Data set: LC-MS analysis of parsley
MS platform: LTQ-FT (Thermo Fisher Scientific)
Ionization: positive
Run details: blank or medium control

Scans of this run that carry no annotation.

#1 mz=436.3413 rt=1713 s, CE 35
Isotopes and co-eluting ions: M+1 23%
Peak	ProductMz	Abund
1	149.1718	17
2	331.7939	14
3	390.4197	136
4	391.0909	1000
5	394.8672	27
6	399.0518	16
7	413.0163	12
8	418.1456	37

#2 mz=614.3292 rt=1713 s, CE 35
Peak	ProductMz	Abund
1	176.2162	281
2	223.2742	234
3	223.9752	432
4	255.1347	107
5	507.2415	678
6	514.0364	262
7	527.6699	729
8	555.8773	445
9	558.0430	174
10	567.9312	233
11	569.0316	320
12	573.8148	234
13	575.9528	107
14	577.2937	1000
15	586.1168	562
16	588.5479	871
17	596.0090	997
18	597.1776	204
19	600.2731	194
20	602.4030	552
21	605.2388	203
22	610.4417	350

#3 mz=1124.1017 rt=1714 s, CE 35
Peak	ProductMz	Abund
1	566.1051	171
2	767.2141	71
3	778.2513	66
4	779.1625	236
5	990.2432	190
6	991.2272	231
7	992.2937	1000
8	1056.1915	214
9	1109.6710	192

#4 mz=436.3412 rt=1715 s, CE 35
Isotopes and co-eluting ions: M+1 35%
Peak	ProductMz	Abund
1	149.0143	56
2	166.9534	27
3	202.2561	19
4	210.9027	17
5	227.1191	11
6	228.2631	17
7	252.1404	13
8	330.8644	13
9	332.9702	12
10	380.9725	13
11	381.9985	10
12	383.2752	19
13	384.9166	12
14	391.1732	1000
15	394.9211	85
16	417.9828	77
17	418.8387	31
18	419.5122	19

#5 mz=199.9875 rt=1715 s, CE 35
Peak	ProductMz	Abund
1	83.0247	12
2	97.0994	10
3	111.1037	10
4	158.9425	1000
5	182.0515	31

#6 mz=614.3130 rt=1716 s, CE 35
Peak	ProductMz	Abund
1	284.2590	128
2	296.7424	423
3	352.6772	205
4	408.8949	326
5	526.9828	112
6	540.8043	287
7	550.4016	61
8	554.4232	324
9	566.0245	331
10	567.8199	119
11	569.2336	150
12	572.6936	1000
13	577.1109	270
14	577.9450	335
15	584.8768	268
16	586.9605	177
17	590.8467	116
18	595.9401	360
19	596.7560	341
20	597.7448	194
21	598.7462	219

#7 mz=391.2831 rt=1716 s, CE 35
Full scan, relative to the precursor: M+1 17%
Peak	ProductMz	Abund
1	149.0397	1000
2	149.9548	462
3	167.1202	134
4	167.9069	25
5	225.0808	24
6	260.2375	60
7	262.3195	22
8	266.1201	55
9	271.3359	28
10	279.2502	119
11	280.0363	120
12	303.0856	15
13	309.0997	22
14	313.8024	39
15	345.0231	118
16	347.0672	51
17	350.0156	21
18	351.1844	129
19	364.1640	53
20	367.8343	22
21	374.0848	254
22	374.9682	118

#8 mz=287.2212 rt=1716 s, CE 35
Peak	ProductMz	Abund
1	125.1362	406
2	149.1503	67
3	154.0355	72
4	161.0287	69
5	174.9471	84
6	181.0397	81
7	199.1592	321
8	215.2064	91
9	223.0549	151
10	224.9312	690
11	226.9397	194
12	229.2628	238
13	231.1404	62
14	242.8268	90
15	243.8545	229
16	246.0218	889
17	252.9019	70
18	258.2369	91
19	258.9005	63
20	269.0865	1000
21	271.0197	290
22	277.6918	86

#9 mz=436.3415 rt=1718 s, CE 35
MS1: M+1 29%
Peak	ProductMz	Abund
1	149.0828	43
2	214.1346	12
3	279.0396	33
4	295.0675	12
5	338.2836	15
6	356.2975	22
7	377.6794	13
8	390.4268	106
9	391.1601	1000
10	393.4193	17
11	394.8902	70
12	396.0065	19
13	417.9336	32
14	419.2405	34
15	427.2377	54

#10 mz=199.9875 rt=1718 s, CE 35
Peak	ProductMz	Abund
1	158.8533	1000
2	181.8930	39

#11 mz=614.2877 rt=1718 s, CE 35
Peak	ProductMz	Abund
1	337.3959	367
2	439.8124	109
3	489.3092	449
4	514.6636	260
5	542.5135	200
6	572.7283	629
7	577.7542	449
8	585.9553	260
9	590.5335	87
10	595.8633	1000
11	596.8336	217

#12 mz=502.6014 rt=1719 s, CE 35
Peak	ProductMz	Abund
1	233.0477	180
2	236.1765	479
3	269.9703	125
4	328.1871	321
5	405.7609	441
6	418.1898	304
7	430.7126	513
8	439.2445	172
9	456.0009	334
10	457.7903	294
11	460.9696	106
12	462.1333	204
13	465.9752	250
14	466.9372	295
15	475.1306	114
16	483.7994	98
17	485.0047	1000
18	486.2502	204
19	486.9335	148
20	490.3235	588
21	492.7581	416

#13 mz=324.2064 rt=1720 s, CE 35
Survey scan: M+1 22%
Peak	ProductMz	Abund
1	212.1219	28
2	268.1810	1000

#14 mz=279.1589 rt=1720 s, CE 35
Peak	ProductMz	Abund
1	95.1181	52
2	135.1393	30
3	145.1685	41
4	148.9128	561
5	166.9566	562
6	201.1103	87
7	202.9505	34
8	205.0371	1000
9	206.9182	52
10	215.0502	30
11	219.2375	40
12	223.0667	25
13	232.9785	90
14	233.8324	30
15	237.9740	482
16	243.1324	45
17	246.9276	58
18	251.0748	83
19	255.8309	34
20	260.9794	418
21	263.2130	30
22	264.1133	32

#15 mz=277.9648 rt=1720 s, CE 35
Peak	ProductMz	Abund
1	80.9210	13
2	161.1506	16
3	177.0449	25
4	182.9049	18
5	195.1205	15
6	205.7804	34
7	217.0833	25
8	222.2166	18
9	231.2895	46
10	232.1378	34
11	232.9331	17
12	235.1930	1000
13	237.1092	155
14	244.9042	25
15	249.8990	22
16	254.2650	26
17	254.8824	65
18	259.1334	63
19	259.9974	104
20	262.9656	11
21	271.8535	50

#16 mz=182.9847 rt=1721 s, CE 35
Peak	ProductMz	Abund
1	104.9372	14
2	138.8986	17
3	141.8667	1000
4	165.0260	21

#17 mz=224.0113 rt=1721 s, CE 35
Peak	ProductMz	Abund
1	93.0493	13
2	113.1410	16
3	120.8466	44
4	137.8802	27
5	151.9137	129
6	167.1286	37
7	168.0511	26
8	179.1914	11
9	182.9626	1000
10	186.8324	43
11	188.1350	21
12	193.0923	22
13	194.9849	17
14	196.1015	22
15	201.0508	64
16	205.8205	255
17	207.0962	388
18	208.0913	230
19	209.0566	27
20	210.1198	45

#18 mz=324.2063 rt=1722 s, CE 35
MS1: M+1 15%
Peak	ProductMz	Abund
1	212.0893	37
2	268.1602	1000

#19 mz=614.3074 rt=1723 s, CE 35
Peak	ProductMz	Abund
1	357.2584	70
2	359.1506	333
3	395.3218	75
4	454.8129	49
5	479.7670	49
6	481.0063	103
7	509.3151	159
8	534.8657	247
9	542.0085	236
10	568.3141	210
11	569.7557	1000
12	572.6008	596
13	576.6914	183
14	577.5115	166
15	594.6599	109
16	595.8885	269
17	596.9853	267
18	598.7837	384
19	604.9277	86
20	605.6913	166

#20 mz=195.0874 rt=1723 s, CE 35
Peak	ProductMz	Abund
1	88.9688	171
2	106.9123	12
3	109.9052	32
4	122.0343	10
5	133.0262	117
6	135.0541	13
7	137.9809	1000
8	149.0555	11
9	151.1523	75
10	153.9652	26
11	162.9975	22
12	177.0546	154

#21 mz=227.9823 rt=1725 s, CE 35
Peak	ProductMz	Abund
1	186.8425	1000
2	204.8224	13
3	210.0774	19

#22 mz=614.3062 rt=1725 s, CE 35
Peak	ProductMz	Abund
1	356.1603	377
2	478.7968	420
3	520.8369	249
4	532.0815	519
5	540.6550	222
6	543.5758	197
7	563.7911	420
8	566.9453	141
9	568.6639	635
10	572.8281	839
11	578.8655	210
12	587.7636	399
13	596.0463	1000
14	597.0999	398
15	598.8748	155
16	601.3331	733

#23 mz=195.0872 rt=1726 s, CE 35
Peak	ProductMz	Abund
1	89.0193	114
2	106.9039	10
3	109.9841	33
4	133.0681	104
5	138.0279	1000
6	151.0786	95
7	153.8870	40
8	162.9727	25
9	177.0753	122
10	179.0415	26
11	180.0800	17

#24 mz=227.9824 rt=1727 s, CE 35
Peak	ProductMz	Abund
1	186.9698	1000
2	210.1994	48

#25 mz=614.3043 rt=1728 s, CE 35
Peak	ProductMz	Abund
1	299.3307	42
2	300.1389	174
3	464.3454	64
4	515.2460	167
5	520.1180	68
6	541.7453	152
7	549.9145	451
8	552.6446	84
9	566.7784	167
10	567.8010	594
11	568.9332	68
12	572.6535	46
13	576.8210	59
14	577.7407	227
15	578.9479	427
16	582.0408	41
17	591.2407	108
18	593.6624	129
19	595.3344	107
20	596.0511	1000
21	597.7425	107
22	606.8292	604

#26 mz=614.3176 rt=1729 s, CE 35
Peak	ProductMz	Abund
1	385.3459	92
2	471.0352	310
3	508.1929	794
4	535.1077	1000
5	541.2107	968
6	555.6990	487
7	567.8840	155
8	569.4226	346
9	572.7958	792
10	588.1136	170
11	595.8621	512
12	596.8641	340

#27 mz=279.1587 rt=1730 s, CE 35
Peak	ProductMz	Abund
1	100.9883	19
2	148.9488	469
3	163.1024	24
4	166.9259	401
5	169.0618	19
6	201.1644	21
7	202.9277	15
8	204.8037	1000
9	223.1209	15
10	224.7666	21
11	232.9456	49
12	235.1819	36
13	237.8110	562
14	243.1786	42
15	251.0251	15
16	251.9593	49
17	255.7145	56
18	261.0429	198
19	261.9907	26
20	264.0768	44

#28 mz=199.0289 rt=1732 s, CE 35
Peak	ProductMz	Abund
1	66.9837	99
2	68.9515	239
3	72.0559	161
4	79.0023	142
5	80.9686	264
6	83.0204	445
7	86.0715	132
8	93.0191	183
9	95.0478	266
10	96.0320	66
11	97.0367	504
12	98.1344	72
13	100.0696	136
14	107.0077	235
15	110.9933	347
16	113.9944	149
17	121.0073	278
18	125.0409	142
19	128.1087	119
20	158.0424	1000
21	180.1458	123
22	181.1426	134

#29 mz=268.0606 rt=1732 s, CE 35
Peak	ProductMz	Abund
1	81.0214	11
2	90.9917	13
3	108.9753	10
4	120.1390	11
5	125.9493	32
6	151.0650	20
7	165.9910	35
8	184.1535	28
9	212.1377	1000
10	226.9509	224
11	239.9801	14
12	249.1227	14
13	250.0770	158
14	251.9394	155
15	254.2605	22

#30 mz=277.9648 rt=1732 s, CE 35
Peak	ProductMz	Abund
1	149.1745	55
2	206.0491	25
3	214.8758	11
4	219.1707	10
5	221.1173	45
6	231.2472	67
7	232.2122	74
8	233.2313	43
9	235.1725	1000
10	236.2293	311
11	236.9712	350
12	241.9147	13
13	249.9568	53
14	253.0033	11
15	260.0910	43
16	261.0660	37

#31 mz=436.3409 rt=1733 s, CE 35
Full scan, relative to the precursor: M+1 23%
Peak	ProductMz	Abund
1	149.1662	16
2	149.8658	25
3	243.2442	12
4	283.1229	58
5	287.3524	44
6	316.0537	33
7	345.1839	18
8	363.1612	36
9	376.1623	18
10	379.9152	79
11	383.9174	45
12	391.1427	357
13	392.0351	1000
14	393.1922	57
15	395.8730	201
16	397.0111	54
17	413.8286	33
18	418.7665	186
19	420.2657	26
20	433.0464	11

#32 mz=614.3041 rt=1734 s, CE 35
Peak	ProductMz	Abund
1	337.9634	219
2	345.1445	107
3	411.1564	46
4	530.9909	107
5	541.6749	152
6	545.9680	432
7	567.8951	120
8	573.0412	146
9	579.0013	538
10	583.0243	197
11	585.7537	150
12	590.7297	81
13	591.4131	85
14	595.9215	1000

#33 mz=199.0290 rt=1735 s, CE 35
Peak	ProductMz	Abund
1	66.9955	88
2	68.9445	215
3	70.9265	72
4	72.0167	78
5	79.0229	108
6	81.0046	254
7	83.0207	408
8	84.0547	80
9	86.0227	120
10	92.9817	246
11	94.9684	242
12	97.0552	401
13	100.0938	149
14	107.0823	284
15	109.1488	56
16	110.9024	371
17	114.0730	102
18	121.0430	253
19	125.1170	60
20	135.1033	99
21	157.9268	1000
22	181.1284	115

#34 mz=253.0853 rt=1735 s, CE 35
Peak	ProductMz	Abund
1	88.9592	116
2	109.1253	76
3	113.0148	82
4	126.1401	86
5	129.0729	102
6	133.1049	351
7	151.0919	842
8	152.0593	131
9	172.9916	113
10	174.8559	237
11	176.9444	141
12	189.1563	108
13	194.2282	75
14	195.2240	191
15	197.0824	258
16	207.2163	320
17	208.0230	104
18	211.0702	398
19	212.1477	242
20	225.1067	572
21	235.0037	1000
22	238.0237	150

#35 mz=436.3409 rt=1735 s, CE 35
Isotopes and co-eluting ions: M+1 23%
Peak	ProductMz	Abund
1	148.9727	36
2	150.0321	90
3	199.0354	20
4	211.0573	38
5	236.9545	19
6	259.9731	32
7	260.9392	68
8	367.8020	33
9	372.9410	31
10	381.6601	36
11	391.1209	424
12	392.0493	1000
13	392.6931	80
14	395.8187	254
15	401.2527	51
16	407.8131	15
17	408.8351	62
18	414.1203	19
19	419.2551	95
20	420.1298	39
21	425.0533	53
22	427.7638	27

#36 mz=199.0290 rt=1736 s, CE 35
Peak	ProductMz	Abund
1	66.9700	75
2	69.0370	200
3	71.0075	70
4	72.0508	116
5	81.0180	272
6	83.0035	466
7	86.0385	98
8	93.0354	203
9	95.0264	192
10	97.0235	541
11	100.0165	120
12	107.0345	346
13	111.0790	259
14	114.1002	142
15	121.0127	285
16	124.1172	90
17	125.1022	97
18	128.1310	123
19	156.0002	69
20	158.0225	1000
21	163.1582	76
22	181.0797	136

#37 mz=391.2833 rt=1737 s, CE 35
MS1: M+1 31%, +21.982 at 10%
Peak	ProductMz	Abund
1	149.0032	1000
2	150.0432	373
3	166.9868	348
4	193.2364	39
5	205.2025	37
6	264.2147	50
7	278.9713	275
8	280.1918	176
9	281.9640	36
10	290.1431	53
11	302.9099	93
12	315.1589	38
13	348.7878	38
14	349.8856	49
15	351.0203	91
16	351.7841	32
17	363.9145	47
18	365.0018	51
19	371.4053	65
20	373.9916	298
21	374.6991	43
22	382.8980	60

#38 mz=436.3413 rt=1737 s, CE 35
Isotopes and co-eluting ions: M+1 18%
Peak	ProductMz	Abund
1	149.0986	38
2	194.9779	24
3	205.0498	35
4	283.2790	35
5	332.1044	13
6	334.2641	30
7	345.1595	15
8	346.9554	19
9	353.4034	33
10	357.8319	16
11	375.9394	70
12	377.1580	16
13	391.4023	218
14	392.1098	1000
15	393.7940	44
16	395.0551	62
17	395.9729	127
18	407.7040	34
19	408.3055	32
20	419.1733	200
21	420.1313	55
22	425.7347	149

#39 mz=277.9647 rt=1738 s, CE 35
Peak	ProductMz	Abund
1	165.9661	13
2	175.0247	27
3	176.9458	16
4	180.9965	25
5	199.0709	11
6	200.7600	19
7	205.1238	19
8	213.9039	12
9	217.1856	18
10	219.8887	12
11	231.0865	58
12	231.8866	16
13	233.2415	23
14	235.1842	1000
15	237.0681	331
16	248.7354	11
17	250.0290	26
18	255.1181	44
19	259.1147	30
20	260.1359	87
21	260.9428	10

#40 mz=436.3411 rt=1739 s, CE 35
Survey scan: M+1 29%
Peak	ProductMz	Abund
1	149.0261	40
2	260.1159	17
3	277.7923	11
4	278.7609	13
5	331.7277	20
6	361.7087	10
7	382.8760	13
8	391.0471	1000
9	394.8136	64
10	406.9803	18
11	417.9148	39
12	420.0086	25

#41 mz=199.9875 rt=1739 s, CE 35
Peak	ProductMz	Abund
1	157.9913	17
2	158.8915	1000
3	182.1066	21

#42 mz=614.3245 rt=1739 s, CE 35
Peak	ProductMz	Abund
1	489.2358	277
2	523.7394	434
3	550.9099	527
4	566.1572	301
5	567.9532	963
6	571.0476	263
7	571.8935	730
8	572.9509	611
9	573.7614	280
10	574.5313	195
11	581.9443	87
12	589.2768	435
13	595.8506	1000
14	597.0078	337
15	614.3290	725

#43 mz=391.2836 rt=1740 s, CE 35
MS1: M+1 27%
Peak	ProductMz	Abund
1	140.1465	49
2	149.0505	1000
3	150.0637	765
4	166.9817	427
5	168.0706	188
6	258.1508	40
7	260.7696	115
8	280.0128	181
9	296.0126	30
10	300.3669	43
11	302.3301	25
12	311.8528	30
13	315.2727	47
14	329.1401	81
15	329.9028	29
16	333.2430	36
17	346.2139	44
18	348.1613	67
19	351.1261	151
20	365.1934	24
21	374.1768	321
22	374.9456	80

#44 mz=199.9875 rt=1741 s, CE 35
Peak	ProductMz	Abund
1	84.1026	11
2	98.0399	14
3	111.0313	11
4	158.8538	1000
5	182.0938	35

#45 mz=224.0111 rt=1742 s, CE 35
Peak	ProductMz	Abund
1	113.0338	11
2	139.9757	14
3	152.0874	58
4	153.1122	239
5	165.1811	59
6	166.8724	13
7	176.8242	28
8	178.0271	53
9	179.0571	27
10	180.9671	10
11	182.8779	1000
12	187.0990	16
13	195.1452	14
14	196.1694	17
15	200.9578	49
16	205.0506	17
17	206.0053	87
18	207.0535	300
19	208.0570	156

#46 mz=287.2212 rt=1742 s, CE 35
Peak	ProductMz	Abund
1	96.0354	49
2	125.0083	193
3	161.0111	65
4	186.9073	113
5	190.1599	60
6	197.1025	52
7	198.1059	118
8	199.0634	156
9	203.1438	62
10	213.2306	58
11	222.8205	88
12	225.0322	243
13	229.1493	45
14	240.9470	143
15	245.9842	774
16	246.8105	57
17	255.0661	84
18	260.1232	60
19	263.7317	76
20	269.1763	1000
21	270.0981	86
22	275.1488	149

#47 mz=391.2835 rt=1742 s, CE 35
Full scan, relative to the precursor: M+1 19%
Peak	ProductMz	Abund
1	113.1000	24
2	149.0581	1000
3	150.0751	335
4	166.9391	193
5	168.1497	104
6	209.9366	15
7	251.1525	32
8	260.7291	62
9	261.8118	68
10	275.3039	13
11	295.1952	20
12	302.7723	119
13	311.0569	19
14	315.3176	19
15	324.0620	21
16	347.0192	45
17	350.9013	159
18	351.7185	16
19	360.2797	36
20	362.9333	27
21	364.0713	25
22	375.3380	58

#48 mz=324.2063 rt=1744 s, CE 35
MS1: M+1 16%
Peak	ProductMz	Abund
1	212.1777	32
2	268.1898	1000

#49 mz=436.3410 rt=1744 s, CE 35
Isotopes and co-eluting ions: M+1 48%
Peak	ProductMz	Abund
1	149.1621	30
2	257.0844	33
3	279.0023	12
4	391.1261	1000
5	395.0391	56
6	419.1302	21
7	427.3118	23

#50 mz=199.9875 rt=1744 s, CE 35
Peak	ProductMz	Abund
1	107.0913	13
2	158.9344	1000

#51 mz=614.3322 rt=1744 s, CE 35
Peak	ProductMz	Abund
1	287.1061	359
2	358.1228	159
3	462.4520	199
4	470.2325	99
5	510.1749	227
6	520.8700	165
7	541.7483	305
8	558.3027	90
9	568.0448	625
10	570.9496	173
11	572.5751	1000
12	577.6931	91
13	590.3752	162
14	595.3292	521
15	596.2078	430
16	597.1403	138

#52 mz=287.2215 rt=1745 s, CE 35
Peak	ProductMz	Abund
1	123.9639	126
2	125.1582	152
3	149.0243	87
4	161.0220	80
5	163.1167	113
6	171.0076	101
7	183.1740	98
8	185.1592	89
9	187.1075	276
10	198.8970	226
11	211.1420	190
12	217.0857	330
13	223.0499	386
14	225.1227	325
15	228.9616	201
16	242.1034	97
17	244.8605	209
18	245.8552	1000
19	259.3267	114
20	263.9352	123
21	269.2040	913
22	270.7673	393

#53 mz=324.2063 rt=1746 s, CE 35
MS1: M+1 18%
Peak	ProductMz	Abund
1	212.0699	27
2	268.2036	1000

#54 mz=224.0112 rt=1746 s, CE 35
Peak	ProductMz	Abund
1	80.9615	19
2	107.0495	22
3	123.0677	21
4	133.0273	14
5	134.1187	28
6	135.1726	17
7	146.9190	35
8	153.0869	115
9	165.1024	84
10	167.0488	21
11	177.0978	20
12	177.9563	34
13	182.9048	1000
14	196.0889	40
15	200.9091	67
16	205.2184	37
17	206.0856	150
18	207.0822	503
19	208.1821	192
20	209.0306	19
21	210.2024	49
22	212.0923	24

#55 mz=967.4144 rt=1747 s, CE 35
Peak	ProductMz	Abund
1	657.4904	641
2	709.3789	449
3	851.7856	165
4	875.6116	136
5	899.5989	164
6	905.8293	242
7	924.6835	583
8	934.7726	97
9	939.4816	1000
10	942.8826	393
11	948.4180	192
12	952.9104	332

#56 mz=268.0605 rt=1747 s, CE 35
Peak	ProductMz	Abund
1	108.9571	20
2	155.8897	19
3	179.2232	25
4	182.1897	13
5	210.9270	22
6	212.1582	1000
7	222.1093	14
8	226.9249	338
9	239.8776	59
10	245.1187	24
11	250.0980	131
12	252.1101	58

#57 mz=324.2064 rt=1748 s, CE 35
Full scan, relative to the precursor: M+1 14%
Peak	ProductMz	Abund
1	212.1233	31
2	268.1561	1000

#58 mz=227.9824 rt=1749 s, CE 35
Peak	ProductMz	Abund
1	186.8804	1000
2	210.1111	40
3	211.1482	17

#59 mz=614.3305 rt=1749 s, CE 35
Peak	ProductMz	Abund
1	470.2408	232
2	509.8460	77
3	540.5910	143
4	554.6976	228
5	567.8178	52
6	569.2690	285
7	570.0562	247
8	571.8832	102
9	585.4973	59
10	586.9039	216
11	595.7756	1000
12	596.7844	190

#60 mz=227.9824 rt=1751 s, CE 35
Peak	ProductMz	Abund
1	186.9499	1000
2	204.7979	12
3	209.7603	19

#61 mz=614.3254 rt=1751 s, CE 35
Peak	ProductMz	Abund
1	390.3131	269
2	464.3374	185
3	466.9114	297
4	507.6749	355
5	552.3522	563
6	567.7469	829
7	571.1987	1000
8	572.8459	414
9	578.0766	236
10	578.9680	297
11	587.4846	106
12	591.0463	865
13	595.9182	915
14	597.0674	774
15	597.8093	387
16	600.1784	537
17	604.8465	340
18	612.4733	398

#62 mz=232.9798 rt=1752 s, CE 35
Peak	ProductMz	Abund
1	176.9241	40
2	191.8361	1000
3	194.9215	20
4	209.8053	205
5	215.0675	16
6	217.9721	114

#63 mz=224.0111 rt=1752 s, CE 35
Peak	ProductMz	Abund
1	82.8754	12
2	107.9647	11
3	138.1580	11
4	139.1181	16
5	152.0557	56
6	153.0780	86
7	167.8611	25
8	177.1061	10
9	178.0947	46
10	179.1100	63
11	181.2303	14
12	182.9627	1000
13	197.0450	13
14	200.8591	51
15	204.1737	34
16	206.1554	143
17	207.1238	460
18	208.0847	142
19	208.9481	20
20	209.9952	11
21	212.9794	13
22	214.0789	25
